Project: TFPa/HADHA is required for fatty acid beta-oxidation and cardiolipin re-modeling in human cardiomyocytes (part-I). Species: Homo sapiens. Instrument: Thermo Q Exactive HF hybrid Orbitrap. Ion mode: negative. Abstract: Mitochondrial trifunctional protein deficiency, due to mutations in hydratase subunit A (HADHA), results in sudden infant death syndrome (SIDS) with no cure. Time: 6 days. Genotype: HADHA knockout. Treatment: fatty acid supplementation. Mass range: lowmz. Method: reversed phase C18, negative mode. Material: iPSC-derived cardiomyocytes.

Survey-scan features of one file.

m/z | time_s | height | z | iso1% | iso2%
287.1143 | 742 | 2.0e5 | - | - | -
352.2130 | 742 | 1.9e5 | - | - | -
331.1398 | 742 | 1.8e5 | - | - | -
373.1869 | 742 | 1.7e5 | - | - | -
437.2391 | 742 | 1.7e5 | - | - | -
212.9273 | 742 | 1.7e5 | - | - | -
274.1814 | 742 | 1.6e5 | - | - | -
465.2341 | 742 | 1.6e5 | - | - | -
201.0763 | 742 | 1.5e5 | - | - | -
395.2655 | 742 | 1.5e5 | - | - | -
271.2280 | 742 | 1.5e5 | - | - | -
447.2237 | 742 | 1.5e5 | - | - | -
221.1543 | 742 | 1.4e5 | - | - | -
153.0910 | 742 | 1.4e5 | - | - | -
233.1027 | 742 | 1.4e5 | - | - | -
199.0065 | 742 | 1.3e5 | - | - | -
227.1285 | 742 | 1.3e5 | - | - | -
387.2027 | 742 | 1.3e5 | - | - | -
269.1395 | 742 | 1.3e5 | - | - | -
313.1813 | 742 | 1.3e5 | - | - | -
261.1345 | 742 | 1.3e5 | - | - | -
228.9807 | 742 | 1.2e5 | - | - | -
393.2129 | 742 | 1.2e5 | - | - | -
335.0513 | 742 | 1.2e5 | - | - | -
289.1293 | 743 | 1.7e5 | - | - | -
139.0753 | 743 | 1.4e5 | - | - | -
223.9844 | 745 | 4.9e5 | - | - | -
297.1530 | 745 | 2.6e5 | - | - | -
265.9470 | 745 | 2.5e5 | - | - | -
389.2911 | 745 | 2.2e5 | - | - | -
339.3268 | 745 | 1.7e5 | - | - | -
345.2072 | 745 | 1.6e5 | - | - | -
271.1189 | 745 | 1.5e5 | - | - | -
303.2328 | 745 | 1.4e5 | - | - | -
204.9400 | 745 | 1.2e5 | - | - | -
309.1712 | 745 | 1.2e5 | - | - | -
257.9473 | 745 | 2.8e5 | - | - | -
115.0752 | 745 | 2.3e5 | - | - | -
146.9859 | 745 | 2.2e5 | - | - | -
187.0968 | 745 | 1.9e5 | - | - | -
367.3581 | 745 | 1.5e5 | - | - | -
137.0596 | 745 | 1.5e5 | - | - | -
213.1491 | 745 | 1.5e5 | - | - | -
299.2591 | 745 | 1.3e5 | - | - | -
236.0961 | 745 | 1.3e5 | - | - | -
311.2956 | 746 | 2.7e5 | - | - | -
377.1819 | 746 | 1.2e5 | - | - | -
329.1758 | 746 | 2.0e5 | - | - | -
359.1713 | 747 | 1.7e5 | - | - | -
171.1018 | 748 | 3.1e5 | - | - | -
158.9853 | 748 | 2.7e5 | - | - | -
213.9633 | 748 | 2.0e5 | - | - | -
264.9504 | 748 | 1.2e5 | - | - | -
389.2182 | 748 | 1.2e5 | - | - | -
273.1346 | 748 | 2.9e5 | - | - | -
215.0918 | 748 | 2.8e5 | - | - | -
130.9910 | 748 | 2.5e5 | - | - | -
265.1479 | 748 | 2.3e5 | - | - | -
185.0812 | 748 | 2.2e5 | - | - | -
303.1450 | 748 | 2.1e5 | - | - | -
299.1500 | 748 | 1.9e5 | - | - | -
395.1923 | 748 | 1.6e5 | - | - | -
211.0971 | 748 | 1.6e5 | - | - | -
453.2343 | 748 | 1.6e5 | - | - | -
403.1974 | 748 | 1.5e5 | - | - | -
349.1869 | 748 | 1.3e5 | - | - | -
433.2080 | 748 | 1.2e5 | - | - | -
363.1664 | 748 | 1.2e5 | - | - | -
317.1606 | 749 | 3.6e5 | - | - | -
169.0861 | 749 | 1.5e5 | - | - | -
195.1020 | 749 | 1.4e5 | - | - | -
257.2395 | 749 | 1.4e5 | - | - | -
181.0533 | 749 | 1.3e5 | - | - | -
151.0390 | 749 | 3.6e5 | - | - | -
255.0874 | 749 | 1.5e5 | - | - | -
329.1521 | 749 | 1.3e5 | - | - | -
329.1613 | 749 | 1.3e5 | - | - | -
150.0009 | 750 | 5.3e5 | - | - | -
129.0545 | 750 | 2.6e5 | - | - | -
227.0922 | 750 | 2.5e5 | - | - | -
225.1129 | 750 | 1.5e5 | - | - | -
301.1657 | 750 | 1.3e5 | - | - | -
197.0480 | 750 | 2.7e5 | - | - | -
213.1855 | 750 | 1.7e5 | - | - | -
315.1451 | 750 | 1.6e5 | - | - | -
115.0388 | 750 | 1.5e5 | - | - | -
299.2017 | 750 | 1.2e5 | - | - | -
212.0970 | 750 | 1.2e5 | - | - | -
113.0596 | 751 | 3.8e5 | - | - | -
121.9428 | 751 | 2.8e5 | - | - | -
435.3316 | 751 | 1.6e5 | - | - | -
319.1400 | 751 | 1.4e5 | - | - | -
307.1400 | 751 | 1.4e5 | - | - | -
365.1820 | 751 | 1.3e5 | - | - | -
215.8963 | 751 | 1.2e5 | - | - | -
239.0956 | 751 | 6.3e5 | - | - | -
243.1236 | 751 | 2.4e5 | - | - | -
138.0185 | 751 | 1.3e5 | - | - | -
375.1661 | 751 | 1.3e5 | - | - | -
277.1293 | 751 | 1.2e5 | - | - | -
321.1555 | 752 | 2.6e5 | - | - | -
158.9661 | 752 | 2.1e5 | - | - | -
217.1076 | 752 | 1.5e5 | - | - | -
327.1809 | 752 | 1.4e5 | - | - | -
212.1311 | 752 | 6.4e5 | - | - | -
212.0651 | 752 | 5.7e5 | - | - | -
431.2285 | 753 | 1.4e5 | - | - | -
212.0156 | 753 | 5.7e5 | - | - | -
100.9131 | 753 | 1.8e5 | - | - | -
286.0363 | 754 | 3.5e5 | - | - | -
258.2518 | 754 | 4.0e5 | - | - | -
294.1794 | 754 | 3.1e5 | - | - | -
201.8585 | 754 | 3.0e5 | - | - | -
100.9509 | 754 | 2.4e5 | - | - | -
405.2132 | 754 | 1.7e5 | - | - | -
389.1818 | 754 | 1.4e5 | - | - | -
547.4219 | 754 | 1.3e5 | - | - | -
161.9126 | 755 | 3.3e5 | - | - | -
228.9808 | 755 | 2.1e5 | - | - | -
100.9284 | 755 | 2.0e5 | - | - | -
244.9532 | 755 | 1.6e5 | - | - | -
201.9932 | 755 | 1.4e5 | - | - | -
201.9570 | 755 | 2.5e5 | - | - | -
311.1353 | 755 | 1.4e5 | - | - | -
202.0296 | 756 | 1.8e5 | - | - | -
245.9837 | 756 | 1.6e5 | - | - | -
132.9223 | 756 | 1.2e5 | - | - | -
199.0970 | 757 | 1.3e5 | - | - | -
100.9510 | 757 | 2.7e5 | - | - | -
100.9363 | 757 | 2.0e5 | - | - | -
117.9179 | 757 | 2.8e5 | - | - | -
100.9286 | 757 | 2.4e5 | - | - | -
212.0558 | 757 | 2.0e5 | - | - | -
159.9383 | 757 | 1.8e5 | - | - | -
100.9287 | 757 | 1.8e5 | - | - | -
247.1186 | 757 | 1.7e5 | - | - | -
405.3042 | 757 | 1.7e5 | - | - | -
113.9250 | 757 | 1.4e5 | - | - | -
329.1759 | 757 | 1.4e5 | - | - | -
420.3231 | 758 | 4.4e5 | - | - | -
387.9561 | 758 | 3.8e5 | - | - | -
136.8905 | 758 | 3.3e5 | - | - | -
286.0000 | 758 | 2.2e5 | - | - | -
198.8637 | 758 | 1.7e5 | - | - | -
450.3152 | 758 | 1.4e5 | - | - | -
135.8936 | 758 | 1.2e5 | - | - | -
111.0186 | 758 | 1.2e5 | - | - | -
134.8935 | 758 | 9.6e5 | - | - | -
259.9008 | 758 | 3.3e5 | - | - | -
244.9530 | 759 | 1.8e5 | - | - | -
290.0360 | 759 | 1.2e5 | - | - | -
212.0195 | 760 | 6.1e5 | - | - | -
212.0933 | 760 | 2.0e5 | - | - | -
256.9063 | 760 | 1.9e5 | - | - | -
175.0603 | 760 | 1.5e5 | - | - | -
116.9197 | 761 | 9.6e5 | - | - | -
216.9336 | 761 | 7.8e5 | - | - | -
273.9788 | 761 | 5.7e5 | - | - | -
185.9105 | 761 | 3.3e5 | - | - | -
142.9431 | 761 | 2.0e5 | - | - | -
379.2689 | 761 | 1.6e5 | - | - | -
274.0151 | 761 | 1.6e5 | - | - | -
341.1276 | 761 | 1.4e5 | - | - | -
272.0962 | 761 | 5.5e5 | - | - | -
166.0321 | 761 | 5.5e5 | - | - | -
269.0884 | 761 | 4.9e5 | - | - | -
316.1041 | 761 | 4.1e5 | 1 | 12 | -
226.0902 | 761 | 3.5e5 | - | - | -
132.9662 | 761 | 3.5e5 | - | - | -
174.9332 | 761 | 3.5e5 | - | - | -
145.0495 | 761 | 3.3e5 | - | - | -
218.9308 | 761 | 3.2e5 | - | - | -
220.0198 | 761 | 3.2e5 | - | - | -
121.0283 | 761 | 3.2e5 | - | - | -
407.2836 | 761 | 2.8e5 | - | - | -
595.0484 | 761 | 2.6e5 | - | - | -
302.0886 | 761 | 2.4e5 | - | - | -
128.0341 | 761 | 2.4e5 | - | - | -
298.1301 | 761 | 2.2e5 | - | - | -
388.9571 | 761 | 1.8e5 | - | - | -
173.0812 | 761 | 1.7e5 | - | - | -
148.0506 | 761 | 1.5e5 | - | - | -
256.0829 | 761 | 1.5e5 | - | - | -
301.9118 | 761 | 1.3e5 | - | - | -
344.1355 | 762 | 5.3e5 | 1 | 13 | -
256.9735 | 762 | 4.5e5 | - | - | -
130.0399 | 762 | 2.9e5 | - | - | -
159.9852 | 762 | 2.9e5 | - | - | -
100.9139 | 762 | 2.5e5 | - | - | -
254.9579 | 762 | 2.5e5 | - | - | -
130.9506 | 762 | 2.2e5 | - | - | -
341.1089 | 762 | 2.1e5 | - | - | -
171.0266 | 762 | 1.8e5 | - | - | -
260.0596 | 762 | 1.7e5 | - | - | -
134.9633 | 762 | 1.6e5 | - | - | -
355.9818 | 762 | 1.3e5 | - | - | -
157.0109 | 762 | 7.3e5 | - | - | -
142.9950 | 762 | 6.9e5 | - | - | -
240.9784 | 762 | 5.4e5 | - | - | -
334.9506 | 762 | 3.7e5 | - | - | -
